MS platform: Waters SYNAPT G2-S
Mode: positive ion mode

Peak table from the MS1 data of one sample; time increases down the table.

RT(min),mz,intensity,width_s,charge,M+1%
7.69,185.1154,6.1e2,21,-,-
7.75,375.1774,1.2e3,17,-,-
7.75,743.5272,6.0e2,36,-,-
7.75,494.2569,5.7e2,17,-,-
7.75,373.0203,5.2e2,26,-,-
7.83,385.3311,6.6e2,46,-,-
7.83,763.5046,6.4e2,29,-,-
7.83,239.0900,5.4e2,41,-,-
7.89,265.1791,1.3e3,55,-,-
7.89,579.2672,1.3e3,67,-,-
7.89,537.2797,1.0e3,66,-,-
7.89,319.2277,9.7e2,29,-,-
7.89,215.8891,8.2e2,45,-,-
7.89,561.2809,6.6e2,26,-,-
7.89,220.1122,6.4e2,33,-,-
7.89,617.2684,5.6e2,26,-,-
7.97,478.2983,1.5e3,17,-,-
7.97,345.2039,1.1e3,59,-,-
7.97,347.1834,1.1e3,71,-,-
7.97,481.2974,1.0e3,29,-,-
7.97,243.8843,6.5e2,29,-,-
8.03,421.2697,7.5e2,26,-,-
8.03,329.1711,6.1e2,21,-,-
8.11,568.2630,1.3e3,67,-,-
8.11,625.3184,1.3e3,38,-,-
8.11,330.1291,1.0e3,59,-,-
8.11,165.0484,1.0e3,45,-,-
8.11,625.5190,9.5e2,63,-,-
8.11,555.2645,8.5e2,38,-,-
8.11,340.1148,7.4e2,38,-,-
8.11,814.5303,7.4e2,46,-,-
8.11,393.2395,7.2e2,38,-,-
8.11,433.2310,6.1e2,45,-,-
8.17,339.1926,1.2e3,17,-,-
8.17,390.9922,1.2e3,55,-,-
8.17,657.2523,1.0e3,55,-,-
8.17,100.5103,9.6e2,50,-,-
8.17,199.1807,8.0e2,76,-,-
8.17,155.0108,6.5e2,43,-,-
8.17,795.5689,6.3e2,41,-,-
8.17,739.5035,5.6e2,38,-,-
8.23,480.2712,1.7e3,43,-,-
8.23,331.1888,1.5e3,26,-,-
8.23,249.1837,1.4e3,29,-,-
8.23,621.3331,1.3e3,65,-,-
8.23,667.2800,1.2e3,67,-,-
8.23,392.3397,1.1e3,50,-,-
8.23,315.1936,1.0e3,50,-,-
8.23,177.1637,1.0e3,50,-,-
8.23,329.1325,1.0e3,38,-,-
8.23,459.3450,8.4e2,24,-,-
8.23,647.3384,8.2e2,21,-,-
8.23,643.3200,7.1e2,33,-,-
8.23,669.3298,6.5e2,26,-,-
8.32,339.1144,1.6e3,29,-,-
8.32,373.1986,1.6e3,24,-,-
8.32,307.1872,1.5e3,17,-,-
8.32,508.3033,9.6e2,59,-,-
8.32,601.3322,9.3e2,34,-,-
8.32,343.1904,9.1e2,88,-,-
8.32,563.2964,9.1e2,59,-,-
8.32,143.9589,6.9e2,41,-,-
8.32,547.3571,6.3e2,34,-,-
8.38,317.2112,1.7e3,42,-,-
8.38,482.2928,1.4e3,22,-,-
8.38,403.2467,1.1e3,21,-,-
8.38,165.9913,1.1e3,97,-,-
8.38,649.5161,8.3e2,29,-,-
8.38,789.6772,5.9e2,46,-,-
8.46,718.5284,1.6e3,33,-,-
8.52,123.1170,1.2e3,59,-,-
8.61,107.0860,1.1e3,130,-,-
8.73,597.3316,1.3e3,47,-,-
8.81,531.2650,1.4e3,81,-,-
8.81,109.1015,1.3e3,152,-,-
8.88,623.3491,1.6e3,55,-,-
8.88,778.4481,1.6e3,17,-,-
8.88,126.9604,1.5e3,127,-,-
8.88,778.4124,1.3e3,30,-,-
8.88,736.3965,9.0e2,26,-,-
9.02,624.3508,1.3e3,68,-,-
9.11,802.4650,9.2e2,34,-,-
9.31,804.4651,1.5e3,46,-,-
9.31,802.4478,1.2e3,35,-,-
9.38,808.4890,1.6e3,52,-,-
9.38,762.5000,1.6e3,59,-,-
9.38,592.3599,1.4e3,26,-,-
9.52,773.6509,1.4e3,34,-,-
9.60,806.0526,1.2e3,38,-,-
9.60,822.5929,1.1e3,33,-,-
9.67,794.4945,1.5e3,26,-,-
9.67,199.1807,1.3e3,225,-,-
9.67,826.5235,1.2e3,38,-,-
9.67,758.4582,1.2e3,30,-,-
9.73,831.5192,1.2e3,43,-,-
9.81,826.4892,1.7e3,17,-,-
9.81,371.2567,1.5e3,16,-,-
9.87,261.1101,1.4e3,33,-,-
9.95,792.5910,1.5e3,20,-,-
9.95,136.0217,7.0e2,94,-,-
